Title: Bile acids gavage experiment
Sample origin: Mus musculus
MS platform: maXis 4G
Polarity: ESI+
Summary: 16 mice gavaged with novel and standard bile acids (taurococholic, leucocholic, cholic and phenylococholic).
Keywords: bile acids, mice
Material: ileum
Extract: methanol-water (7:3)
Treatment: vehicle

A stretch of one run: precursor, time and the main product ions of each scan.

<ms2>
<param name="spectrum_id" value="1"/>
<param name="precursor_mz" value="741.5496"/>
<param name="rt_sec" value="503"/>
<masses>247.239 265.252 339.285 357.298 379.280 380.284 381.286 382.289 383.298 384.194 385.265 386.262 413.218 414.221 415.216 416.216</masses>
<heights>0.022 0.078 0.033 0.039 0.575 1.000 0.720 0.248 0.030 0.021 0.043 0.022 0.118 0.030 0.047 0.021</heights>
</ms2>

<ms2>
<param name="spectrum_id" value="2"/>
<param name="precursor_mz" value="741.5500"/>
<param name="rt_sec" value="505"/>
<masses>265.253 339.291 357.296 379.280 380.283 381.286 382.290 383.293 385.261 386.256 413.218 414.220 415.216</masses>
<heights>0.074 0.041 0.024 0.557 1.000 0.774 0.184 0.035 0.043 0.022 0.094 0.023 0.033</heights>
</ms2>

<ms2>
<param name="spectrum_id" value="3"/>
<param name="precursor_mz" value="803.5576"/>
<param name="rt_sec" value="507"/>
<masses>90.976 93.074 110.105 133.087 136.074 137.058 146.981 182.080 183.080 184.071 184.949 185.077 191.120 266.253 267.251 328.068 339.284 347.133 371.168 375.207 379.279 380.278 399.312 403.200 445.234 445.317 447.056 447.258 448.258 448.327 449.344 451.047 451.211 600.521</masses>
<heights>0.043 0.034 0.034 0.045 0.060 0.032 0.055 0.501 0.053 0.215 0.033 0.055 0.040 0.038 0.039 0.035 0.045 0.032 0.039 0.033 1.000 0.194 0.037 0.031 0.031 0.032 0.035 0.145 0.055 0.100 0.040 0.038 0.036 0.042</heights>
</ms2>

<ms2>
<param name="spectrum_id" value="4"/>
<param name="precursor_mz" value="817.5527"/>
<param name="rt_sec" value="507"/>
<masses>101.063 123.079 148.997 158.969 184.071 185.115 199.038 200.104 216.138 229.020 263.142 287.239 313.270 325.203 326.217 379.279 393.197 402.261 403.190 409.245 413.220 414.216 446.208 457.352 458.261 461.191 461.260 462.203 462.269 463.259 514.316 800.533</masses>
<heights>0.029 0.025 0.115 0.026 0.050 0.023 0.022 0.022 0.023 0.022 0.025 0.025 0.066 0.057 0.031 0.079 0.063 0.025 0.031 0.033 0.051 0.024 0.032 0.025 0.041 0.080 1.000 0.044 0.184 0.080 0.023 0.028</heights>
</ms2>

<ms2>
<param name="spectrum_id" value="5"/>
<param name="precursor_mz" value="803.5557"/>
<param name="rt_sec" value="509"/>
<masses>90.979 136.076 152.072 165.057 182.081 184.073 293.203 309.201 339.284 368.226 379.278 380.289 409.179 430.322 443.243 447.241 447.300 448.331 449.344 745.467 801.513</masses>
<heights>0.034 0.336 0.035 0.086 1.000 0.410 0.035 0.036 0.100 0.034 0.863 0.217 0.038 0.037 0.038 0.163 0.035 0.074 0.162 0.036 0.052</heights>
</ms2>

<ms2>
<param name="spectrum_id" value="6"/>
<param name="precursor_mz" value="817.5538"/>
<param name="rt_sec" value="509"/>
<masses>78.977 147.101 148.997 184.067 185.075 191.122 203.111 234.012 245.113 248.161 259.025 269.109 277.203 313.266 315.281 325.215 326.219 379.282 380.297 393.189 407.242 413.215 415.216 457.287 458.263 459.026 459.217 459.272 459.303 460.274 461.185 461.260 462.182 462.265 463.277 519.272</masses>
<heights>0.027 0.083 0.097 0.070 0.039 0.033 0.030 0.030 0.031 0.031 0.030 0.028 0.030 0.047 0.042 0.070 0.086 0.069 0.047 0.051 0.027 0.047 0.064 0.031 0.096 0.032 0.059 0.028 0.034 0.043 0.103 1.000 0.032 0.323 0.036 0.034</heights>
</ms2>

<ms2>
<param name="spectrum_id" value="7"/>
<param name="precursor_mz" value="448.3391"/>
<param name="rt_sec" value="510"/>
<masses>95.052 113.005 119.054 123.044 124.050 136.074 137.081 147.043 150.971 155.007 165.053 166.063 169.029 182.077 183.043 260.055 380.281</masses>
<heights>0.053 0.052 0.120 0.212 0.062 1.000 0.084 0.232 0.053 0.099 0.640 0.094 0.115 0.232 0.065 0.060 0.087</heights>
</ms2>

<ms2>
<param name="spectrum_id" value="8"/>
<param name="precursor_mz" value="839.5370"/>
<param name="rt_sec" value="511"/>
<masses>133.086 140.066 142.939 183.031 184.074 223.107 282.205 309.130 312.218 354.797 375.206 389.277 433.881 437.197 481.222 483.169 483.244 484.246 485.242 486.290 492.346 555.359 592.217</masses>
<heights>0.060 0.041 0.050 0.041 0.045 0.038 0.044 0.048 0.042 0.040 0.039 0.037 0.038 0.147 0.042 0.057 1.000 0.289 0.042 0.039 0.041 0.050 0.044</heights>
</ms2>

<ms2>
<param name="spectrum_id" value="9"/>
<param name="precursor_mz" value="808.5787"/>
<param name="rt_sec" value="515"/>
<masses>86.098 90.062 93.073 103.078 117.087 133.086 146.980 147.105 147.983 149.134 184.072 185.078 193.087 227.000 311.187 325.206 377.150 399.232 449.338 451.303 452.155 453.309 483.249 497.196 506.354 509.260 528.334 603.538 622.502 623.502 625.515 626.517 749.502 750.511 806.566 808.577</masses>
<heights>0.107 0.043 0.047 0.047 0.041 0.066 0.621 0.040 0.045 0.041 1.000 0.117 0.045 0.044 0.041 0.043 0.045 0.045 0.047 0.098 0.046 0.049 0.061 0.041 0.045 0.043 0.041 0.089 0.041 0.069 0.434 0.130 0.172 0.122 0.043 0.367</heights>
</ms2>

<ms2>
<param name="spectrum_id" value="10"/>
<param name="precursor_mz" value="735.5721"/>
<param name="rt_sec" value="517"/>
<masses>125.002 184.073 185.077 351.226 377.259 378.254 379.280 380.282</masses>
<heights>0.033 1.000 0.111 0.026 0.031 0.023 0.412 0.078</heights>
</ms2>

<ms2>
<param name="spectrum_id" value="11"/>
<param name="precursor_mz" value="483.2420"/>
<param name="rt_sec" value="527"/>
<masses>98.981 124.938 137.055 139.963 140.063 140.996 142.949 148.994 149.025 155.011 155.107 170.980 175.037 175.112 182.081 183.046 195.101 198.974 205.022 227.004 245.012 251.123 283.122 301.214 339.284 341.305 409.211 437.203 438.211 439.202 454.339 455.214 469.257 481.285 483.246</masses>
<heights>0.041 0.352 0.043 0.032 0.034 0.036 0.062 0.064 0.050 0.115 0.038 0.930 0.039 0.042 0.037 0.075 0.044 0.090 0.093 0.155 0.106 0.038 0.036 0.090 0.200 0.078 0.034 1.000 0.205 0.036 0.033 0.062 0.041 0.040 0.898</heights>
</ms2>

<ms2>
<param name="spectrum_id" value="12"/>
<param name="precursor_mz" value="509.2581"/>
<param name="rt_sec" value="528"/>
<masses>81.076 86.097 101.058 124.937 132.111 138.060 141.078 153.049 156.963 170.951 170.978 171.990 184.066 184.892 188.986 195.097 198.971 205.034 211.126 212.025 227.006 229.107 249.075 277.098 302.213 327.225 408.242 440.308 441.304 463.217 464.225 481.233 507.250 509.257</masses>
<heights>0.034 0.035 0.030 0.148 0.040 0.044 0.034 0.030 0.045 0.045 0.820 0.030 0.040 0.029 0.040 0.065 0.057 0.035 0.028 0.032 0.174 0.029 0.033 0.037 0.031 0.051 0.037 0.040 0.033 0.442 0.149 0.034 0.028 1.000</heights>
</ms2>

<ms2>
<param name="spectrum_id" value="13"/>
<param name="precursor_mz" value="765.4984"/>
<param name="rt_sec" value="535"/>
<masses>89.062 140.068 146.982 176.062 177.109 184.072 185.079 205.139 211.080 227.004 233.072 254.158 282.060 287.131 327.143 327.225 351.211 381.305 407.256 407.311 437.198 440.275 460.312 481.275 482.257 483.162 483.241 484.243 485.254 699.456 704.459 706.521 707.477 762.536 763.538 763.586</masses>
<heights>0.026 0.038 0.088 0.028 0.024 0.255 0.062 0.063 0.022 0.031 0.027 0.026 0.027 0.025 0.023 0.131 0.023 0.025 0.030 0.024 0.106 0.025 0.025 0.041 0.032 0.028 1.000 0.215 0.035 0.022 0.031 0.022 0.025 0.035 0.052 0.037</heights>
</ms2>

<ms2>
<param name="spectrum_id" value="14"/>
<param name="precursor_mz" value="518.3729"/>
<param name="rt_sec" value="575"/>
<masses>123.076 132.988 135.004 141.050 149.049 173.038 173.083 174.134 176.067 181.084 190.928 191.066 231.135 244.969 249.068 250.055 250.079 259.153 275.204 279.152 305.131 361.189 362.202 417.256 418.258 473.321 474.326 484.265</masses>
<heights>0.036 0.048 0.147 0.035 0.036 0.036 0.035 0.031 0.046 0.050 0.033 0.031 0.032 0.036 0.123 0.032 0.032 0.034 0.031 0.036 0.383 1.000 0.169 0.297 0.084 0.148 0.036 0.031</heights>
</ms2>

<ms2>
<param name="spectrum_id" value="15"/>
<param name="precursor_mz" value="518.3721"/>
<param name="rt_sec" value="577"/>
<masses>90.979 125.098 135.003 158.961 209.110 249.065 250.071 265.092 305.128 306.132 361.189 362.193 363.194 417.250 418.253 422.208 473.314 474.318</masses>
<heights>0.023 0.021 0.072 0.021 0.023 0.138 0.027 0.022 0.266 0.053 1.000 0.198 0.031 0.267 0.069 0.023 0.109 0.021</heights>
</ms2>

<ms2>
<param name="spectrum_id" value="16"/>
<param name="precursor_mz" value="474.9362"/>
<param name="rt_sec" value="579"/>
<masses>123.082 132.984 134.015 135.002 161.143 164.084 165.125 175.020 184.889 185.155 200.952 205.155 223.090 229.960 235.134 270.978 291.114 347.175 348.181 361.191 403.239 404.239 418.256 435.238 459.306 473.358</masses>
<heights>0.053 0.124 0.059 0.587 0.094 0.061 0.057 0.062 0.070 0.072 0.182 0.053 0.073 0.060 0.053 0.185 0.261 1.000 0.235 0.459 0.662 0.059 0.095 0.052 0.266 0.090</heights>
</ms2>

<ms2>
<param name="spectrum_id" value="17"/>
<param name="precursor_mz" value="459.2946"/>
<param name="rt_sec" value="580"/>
<masses>123.040 123.083 135.006 147.119 175.114 179.102 184.890 191.029 235.049 273.104 291.114 292.112 293.122 347.169 348.177</masses>
<heights>0.065 0.081 0.058 0.108 0.070 0.061 0.093 0.053 1.000 0.089 0.766 0.142 0.058 0.294 0.142</heights>
</ms2>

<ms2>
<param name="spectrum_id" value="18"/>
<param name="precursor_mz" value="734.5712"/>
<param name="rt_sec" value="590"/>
<masses>121.100 149.138 184.030 184.072 185.072 197.074 207.095 227.243 237.117 264.268 265.252 272.256 280.266 282.277 283.287 300.291 301.285 318.304 328.280 349.157 361.244 389.853 422.235 463.024 536.383 536.490 537.496 554.508 555.517 556.519 572.526 573.532 731.514</masses>
<heights>0.053 0.052 0.055 0.949 0.092 0.079 0.059 0.055 0.062 0.177 0.074 0.126 0.055 0.652 0.082 0.372 0.062 0.170 0.060 0.063 0.053 0.060 0.063 0.056 0.054 0.147 0.120 1.000 0.306 0.058 0.240 0.122 0.068</heights>
</ms2>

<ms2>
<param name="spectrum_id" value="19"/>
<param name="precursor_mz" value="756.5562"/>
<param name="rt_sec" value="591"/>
<masses>86.096 121.062 139.073 146.982 148.010 164.080 184.073 188.077 197.074 212.083 277.124 281.100 300.966 377.255 441.205 483.223 575.480 699.545 756.556</masses>
<heights>0.057 0.050 0.046 0.080 0.070 0.052 0.535 0.046 0.047 0.048 0.043 0.056 0.048 0.043 0.055 0.048 0.043 0.043 1.000</heights>
</ms2>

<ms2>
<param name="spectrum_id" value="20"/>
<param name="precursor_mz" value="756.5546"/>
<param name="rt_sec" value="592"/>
<masses>86.099 119.999 123.042 146.979 147.104 180.076 181.085 182.086 184.071 184.883 185.071 199.081 216.923 218.923 226.945 251.090 254.220 265.141 277.165 281.138 337.153 365.181 381.186 410.276 509.264 695.436 756.556</masses>
<heights>0.016 0.013 0.013 0.023 0.016 0.016 0.021 0.014 0.239 0.014 0.027 0.014 0.024 0.017 0.020 0.018 0.017 0.018 0.013 0.017 0.015 0.015 0.017 0.013 0.015 0.013 1.000</heights>
</ms2>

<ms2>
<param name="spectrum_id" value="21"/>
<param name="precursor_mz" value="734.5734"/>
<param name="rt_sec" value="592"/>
<masses>121.106 123.040 149.130 165.086 184.072 215.118 237.108 252.264 253.273 260.944 264.269 265.261 272.256 277.179 282.277 283.281 284.281 300.285 301.304 307.145 314.258 318.302 335.178 344.275 506.472 518.504 536.494 537.507 554.509 555.515 556.527 557.511 572.523 573.526 574.534 593.403</masses>
<heights>0.029 0.028 0.029 0.031 0.399 0.031 0.050 0.096 0.074 0.036 0.216 0.156 0.253 0.033 0.944 0.263 0.054 0.288 0.064 0.032 0.085 0.048 0.033 0.045 0.030 0.067 0.146 0.088 1.000 0.309 0.045 0.029 0.300 0.140 0.030 0.032</heights>
</ms2>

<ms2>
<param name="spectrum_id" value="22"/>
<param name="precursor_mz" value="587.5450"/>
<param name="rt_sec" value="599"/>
<masses>90.977 123.115 134.964 135.001 173.017 173.071 176.068 177.013 205.054 209.081 221.068 225.077 237.117 314.990 315.019 325.129 383.144 398.202 421.201 471.274 475.418 529.422 585.363 585.479 587.538</masses>
<heights>0.104 0.056 0.051 0.177 0.050 0.054 0.050 0.062 0.057 0.102 0.050 0.051 0.091 0.051 0.049 0.051 0.067 0.056 0.072 0.051 0.054 0.056 0.057 0.076 1.000</heights>
</ms2>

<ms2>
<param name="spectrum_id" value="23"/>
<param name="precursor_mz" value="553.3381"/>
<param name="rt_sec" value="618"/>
<masses>119.088 122.941 123.118 132.984 158.968 175.036 181.063 192.142 193.131 195.097 237.113 249.139 251.085 255.114 267.122 292.151 294.181 298.350 311.150 364.172 365.132 377.133 415.315 441.210 442.217 459.218 463.218 467.397 485.219 497.278 498.274 511.309 550.623 551.258 551.629</masses>
<heights>0.064 0.066 0.064 0.059 0.057 0.054 0.069 0.070 0.068 0.073 0.083 0.056 0.081 0.060 0.073 0.057 0.061 0.075 0.055 0.094 0.054 0.061 0.060 0.245 0.135 0.098 0.064 0.059 0.070 1.000 0.378 0.055 0.995 0.069 0.523</heights>
</ms2>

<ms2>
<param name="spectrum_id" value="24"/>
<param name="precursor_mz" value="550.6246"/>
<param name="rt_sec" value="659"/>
<masses>123.044 151.041 177.084 179.100 182.168 200.949 219.018 225.112 237.103 262.172 298.334 344.160 413.168 415.081 547.296 548.346 550.624</masses>
<heights>0.055 0.043 0.042 0.044 0.038 0.038 0.039 0.039 0.047 0.039 0.038 0.038 0.036 0.041 0.042 0.041 1.000</heights>
</ms2>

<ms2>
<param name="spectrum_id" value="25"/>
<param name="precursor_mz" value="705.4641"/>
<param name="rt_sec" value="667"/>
<masses>123.041 167.060 177.112 208.130 224.059 225.052 226.951 228.988 235.086 237.136 249.099 261.072 267.128 271.113 279.150 291.112 297.114 314.162 323.186 365.180 405.230 495.270 551.331 552.284 607.390 608.373 637.380 637.474 638.473 639.481 664.448</masses>
<heights>0.036 0.053 0.036 0.042 0.033 0.038 0.038 0.036 0.040 0.060 0.076 0.034 0.051 0.035 0.034 0.034 0.036 0.034 0.067 0.039 0.035 0.071 0.073 0.034 0.090 0.044 0.061 1.000 0.517 0.250 0.042</heights>
</ms2>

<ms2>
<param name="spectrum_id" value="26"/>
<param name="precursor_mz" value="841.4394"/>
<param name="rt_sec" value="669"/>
<masses>90.977 146.980 158.965 164.043 175.034 184.985 193.043 211.049 219.052 226.949 227.947 244.158 253.101 309.161 325.197 359.284 362.922 428.223 637.480 638.484 714.392 729.228 839.467</masses>
<heights>0.056 0.087 0.643 0.056 0.139 0.068 0.055 0.055 0.067 1.000 0.093 0.064 0.070 0.084 0.069 0.056 0.074 0.068 0.180 0.075 0.056 0.058 0.056</heights>
</ms2>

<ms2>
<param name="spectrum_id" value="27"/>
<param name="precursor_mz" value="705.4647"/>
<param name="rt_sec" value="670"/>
<masses>90.974 115.107 123.037 135.004 161.020 170.037 175.035 195.062 205.114 223.085 226.947 233.198 334.184 351.184 354.183 401.182 434.294 495.261 499.245 517.486 551.319 572.268 594.212 607.383 622.423 637.384 637.475 638.351 638.396 638.475 639.417 639.490 640.476 663.430</masses>
<heights>0.024 0.022 0.026 0.025 0.023 0.034 0.025 0.030 0.024 0.033 0.023 0.030 0.024 0.044 0.026 0.026 0.023 0.025 0.025 0.026 0.029 0.023 0.023 0.095 0.024 0.030 1.000 0.023 0.039 0.417 0.024 0.133 0.029 0.022</heights>
</ms2>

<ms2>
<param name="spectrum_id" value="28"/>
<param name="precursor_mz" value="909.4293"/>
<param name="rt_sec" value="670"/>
<masses>158.961 159.967 176.144 193.194 226.948 229.075 268.959 294.936 319.227 333.163 395.214 413.211 425.227 614.484 618.408 637.482</masses>
<heights>0.182 0.080 0.062 0.057 1.000 0.055 0.055 0.173 0.058 0.056 0.062 0.058 0.055 0.054 0.059 0.208</heights>
</ms2>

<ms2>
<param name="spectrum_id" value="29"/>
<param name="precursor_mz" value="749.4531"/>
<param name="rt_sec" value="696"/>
<masses>90.979 132.982 133.087 158.962 181.090 209.069 227.119 255.117 271.108 291.149 300.116 311.147 337.161 369.194 613.411 613.473 614.484 615.490 681.244 709.299 709.373 710.321 710.375 711.373</masses>
<heights>0.033 0.034 0.034 0.064 0.046 0.030 0.028 0.028 0.040 0.027 0.029 0.028 0.030 0.027 0.054 1.000 0.455 0.050 0.028 0.034 0.581 0.027 0.263 0.191</heights>
</ms2>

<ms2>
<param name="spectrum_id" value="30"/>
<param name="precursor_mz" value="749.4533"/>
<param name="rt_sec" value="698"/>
<masses>156.072 165.118 226.952 271.120 309.157 404.276 420.104 475.277 613.360 613.477 614.482 615.467 621.382 661.633 709.374 710.373 711.363</masses>
<heights>0.066 0.055 0.065 0.059 0.053 0.053 0.059 0.054 0.052 1.000 0.326 0.154 0.054 0.053 0.607 0.144 0.193</heights>
</ms2>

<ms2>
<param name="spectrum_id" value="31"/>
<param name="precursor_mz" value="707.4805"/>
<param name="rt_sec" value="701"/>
<masses>325.207 639.491 640.403 640.495 641.498</masses>
<heights>0.040 1.000 0.020 0.316 0.104</heights>
</ms2>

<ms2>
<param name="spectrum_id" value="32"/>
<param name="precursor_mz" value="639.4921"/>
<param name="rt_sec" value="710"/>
<masses>81.071 122.034 137.053 137.127 163.080 163.141 168.068 187.147 212.092 230.138 233.179 235.087 237.076 255.117 283.252 312.271 337.269 338.272 359.234 360.250 369.185 383.199 639.492</masses>
<heights>0.040 0.044 0.043 0.056 0.037 0.037 0.040 0.069 0.037 0.039 0.049 0.062 0.038 0.042 0.054 0.040 0.131 0.065 0.057 0.071 0.042 0.043 1.000</heights>
</ms2>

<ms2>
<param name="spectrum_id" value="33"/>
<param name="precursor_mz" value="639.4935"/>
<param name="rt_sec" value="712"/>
<masses>123.041 148.119 152.151 179.099 181.085 225.108 235.134 250.103 283.262 291.130 293.085 303.231 311.298 329.323 337.273 347.243 359.243 360.248 379.245 381.207 397.213 639.488</masses>
<heights>0.053 0.069 0.070 0.066 0.054 0.079 0.062 0.051 0.076 0.050 0.052 0.116 0.084 0.055 0.226 0.055 0.093 0.051 0.063 0.063 0.052 1.000</heights>
</ms2>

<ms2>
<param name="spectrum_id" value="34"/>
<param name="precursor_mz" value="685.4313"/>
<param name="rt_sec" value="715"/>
<masses>95.082 99.050 137.003 137.055 162.986 181.085 187.032 192.112 193.125 195.096 254.101 255.114 284.103 293.138 295.129 323.143 325.150 326.156 327.174 337.157 357.231 382.216 385.268 395.160 585.480 613.503 614.492 615.463 685.429</masses>
<heights>0.054 0.057 0.065 0.098 0.060 0.120 0.053 0.062 0.064 0.087 0.051 0.077 0.060 0.058 0.080 0.092 0.052 0.060 0.054 0.067 0.051 0.057 0.070 0.056 0.050 0.060 0.127 0.073 1.000</heights>
</ms2>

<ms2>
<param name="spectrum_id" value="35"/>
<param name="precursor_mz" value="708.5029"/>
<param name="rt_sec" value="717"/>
<masses>123.040 337.270 357.236 359.255 363.168 439.196 440.196 495.263 496.263 497.273 551.323 552.328 553.327 607.305 607.385 608.330 608.386 609.388 639.493 640.368 640.496 641.495 663.377 663.448 664.390 664.451 665.458 708.502</masses>
<heights>0.023 0.026 0.029 0.027 0.024 0.073 0.028 0.608 0.231 0.037 0.842 0.212 0.054 0.023 0.556 0.032 0.256 0.056 1.000 0.020 0.570 0.098 0.030 0.405 0.022 0.234 0.075 0.031</heights>
</ms2>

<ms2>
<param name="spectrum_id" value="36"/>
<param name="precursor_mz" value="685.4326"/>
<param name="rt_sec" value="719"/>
<masses>496.264 553.327 608.390 614.476 685.430</masses>
<heights>0.005 0.008 0.005 0.009 1.000</heights>
</ms2>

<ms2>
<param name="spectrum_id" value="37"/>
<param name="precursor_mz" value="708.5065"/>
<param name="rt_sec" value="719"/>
<masses>295.151 337.270 383.128 439.203 441.203 495.265 496.265 497.260 551.324 552.328 553.326 607.383 608.390 609.393 610.397 639.382 639.490 640.496 641.489 663.349 663.450 664.451 665.457 708.509</masses>
<heights>0.025 0.026 0.024 0.073 0.025 0.447 0.144 0.022 0.827 0.335 0.059 1.000 0.439 0.076 0.023 0.039 0.529 0.251 0.041 0.033 0.854 0.366 0.077 0.027</heights>
</ms2>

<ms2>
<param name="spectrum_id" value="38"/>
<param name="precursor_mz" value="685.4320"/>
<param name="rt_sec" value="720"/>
<masses>496.255 553.332 685.430</masses>
<heights>0.006 0.005 1.000</heights>
</ms2>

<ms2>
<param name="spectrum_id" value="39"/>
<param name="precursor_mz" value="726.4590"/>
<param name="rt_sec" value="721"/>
<masses>685.431 686.435 687.437 688.441</masses>
<heights>1.000 0.485 0.101 0.020</heights>
</ms2>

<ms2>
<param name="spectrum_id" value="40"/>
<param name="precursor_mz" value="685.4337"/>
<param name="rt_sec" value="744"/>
<masses>90.980 136.053 138.070 163.079 170.056 177.100 196.103 197.086 214.114 219.180 221.001 225.146 230.250 237.117 244.033 253.006 255.126 266.178 297.128 311.286 323.142 354.158 357.032 359.166 381.184 382.187 446.213 615.492 616.398 616.447 616.494 617.460 617.493 683.607 685.432</masses>
<heights>0.032 0.038 0.032 0.032 0.031 0.040 0.048 0.032 0.037 0.034 0.033 0.031 0.033 0.033 0.037 0.036 0.038 0.037 0.031 0.034 0.038 0.034 0.035 0.031 0.050 0.035 0.035 0.720 0.043 0.039 0.238 0.037 0.042 0.041 1.000</heights>
</ms2>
